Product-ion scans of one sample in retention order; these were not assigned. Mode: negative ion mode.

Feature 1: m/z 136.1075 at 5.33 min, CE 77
136.108 100

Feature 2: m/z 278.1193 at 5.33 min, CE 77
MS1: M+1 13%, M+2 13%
59.014 15
61.988 22
136.108 100
236.108 10
278.119 23

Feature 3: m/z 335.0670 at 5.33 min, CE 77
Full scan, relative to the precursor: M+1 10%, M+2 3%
61.988 100

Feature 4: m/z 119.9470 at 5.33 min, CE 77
45.993 3
61.988 100
79.957 3
119.947 4

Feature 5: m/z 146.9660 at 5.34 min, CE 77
61.988 100

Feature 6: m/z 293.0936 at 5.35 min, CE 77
59.014 7
61.988 9
136.108 100
138.000 3
160.007 13
222.158 3
252.087 3

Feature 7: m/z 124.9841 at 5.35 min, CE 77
41.999 4
45.993 4
61.988 100

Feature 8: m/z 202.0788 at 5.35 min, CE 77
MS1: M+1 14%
59.014 100
61.988 9
159.033 7
174.993 4

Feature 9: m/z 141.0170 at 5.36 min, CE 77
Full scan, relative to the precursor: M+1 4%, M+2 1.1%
59.014 100

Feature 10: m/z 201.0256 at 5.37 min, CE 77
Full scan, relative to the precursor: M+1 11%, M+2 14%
59.014 100
157.036 6
201.026 11

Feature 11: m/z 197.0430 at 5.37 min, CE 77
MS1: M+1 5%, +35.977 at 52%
45.993 3
61.988 100
76.970 4
126.056 3
178.984 14

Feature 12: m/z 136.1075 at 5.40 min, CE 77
66.010 1
136.108 100

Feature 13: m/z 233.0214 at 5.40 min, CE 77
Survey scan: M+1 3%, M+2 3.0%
59.014 4
61.988 100
97.066 12
154.948 5

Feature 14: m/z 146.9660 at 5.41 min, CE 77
46.996 7
61.988 100

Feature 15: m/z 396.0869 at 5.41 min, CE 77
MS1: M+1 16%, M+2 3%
61.988 100

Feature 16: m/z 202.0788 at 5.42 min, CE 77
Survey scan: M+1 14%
59.014 100
61.018 5
61.988 7
159.034 6
160.977 3
174.993 3

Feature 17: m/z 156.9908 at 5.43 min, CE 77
59.014 100
112.923 12

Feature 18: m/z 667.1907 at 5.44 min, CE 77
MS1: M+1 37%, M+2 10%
75.092 35
157.078 100
361.326 36
394.766 37

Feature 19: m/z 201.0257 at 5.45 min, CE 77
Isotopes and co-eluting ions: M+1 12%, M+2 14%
59.014 100
157.036 6
201.026 11

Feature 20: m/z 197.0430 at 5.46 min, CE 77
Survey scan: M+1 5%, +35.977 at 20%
61.988 100
76.970 4
126.056 6
178.984 14

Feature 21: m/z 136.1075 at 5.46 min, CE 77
66.010 1
93.046 2
108.046 1
109.942 1
136.108 100

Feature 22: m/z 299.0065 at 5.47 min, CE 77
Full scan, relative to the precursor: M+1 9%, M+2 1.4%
59.014 98
61.988 7
174.993 33
201.026 6
217.003 100

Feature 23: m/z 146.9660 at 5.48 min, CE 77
45.993 3
61.988 100

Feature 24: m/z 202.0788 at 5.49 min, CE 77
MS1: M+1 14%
59.014 100
61.988 7
121.089 3
159.033 5
174.993 3

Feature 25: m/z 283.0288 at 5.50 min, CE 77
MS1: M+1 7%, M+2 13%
59.014 100
61.988 30
157.036 10
157.177 3
159.015 3
201.026 90

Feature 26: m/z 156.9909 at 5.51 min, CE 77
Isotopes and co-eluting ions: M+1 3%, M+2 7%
59.014 100
112.923 11

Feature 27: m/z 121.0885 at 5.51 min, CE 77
54.006 1
61.988 3
108.995 1
121.089 100

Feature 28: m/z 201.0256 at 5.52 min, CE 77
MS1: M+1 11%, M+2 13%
59.014 100
157.036 7
201.026 11

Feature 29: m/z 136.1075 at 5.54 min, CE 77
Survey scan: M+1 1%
66.010 2
108.046 1
109.942 1
136.108 100

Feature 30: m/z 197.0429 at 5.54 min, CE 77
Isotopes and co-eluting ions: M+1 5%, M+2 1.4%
61.988 100
76.970 4
178.984 15

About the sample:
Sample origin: Mus musculus
Acquired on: Thermo orbitrap exploris 240
Study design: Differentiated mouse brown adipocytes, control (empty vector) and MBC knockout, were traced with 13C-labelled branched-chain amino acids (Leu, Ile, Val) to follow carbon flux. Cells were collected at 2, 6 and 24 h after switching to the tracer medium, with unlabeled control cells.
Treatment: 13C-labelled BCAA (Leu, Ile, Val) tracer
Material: differentiated brown adipocytes
Genotype: control (empty vector)
Time: 2 h
Sample: Cell
Study: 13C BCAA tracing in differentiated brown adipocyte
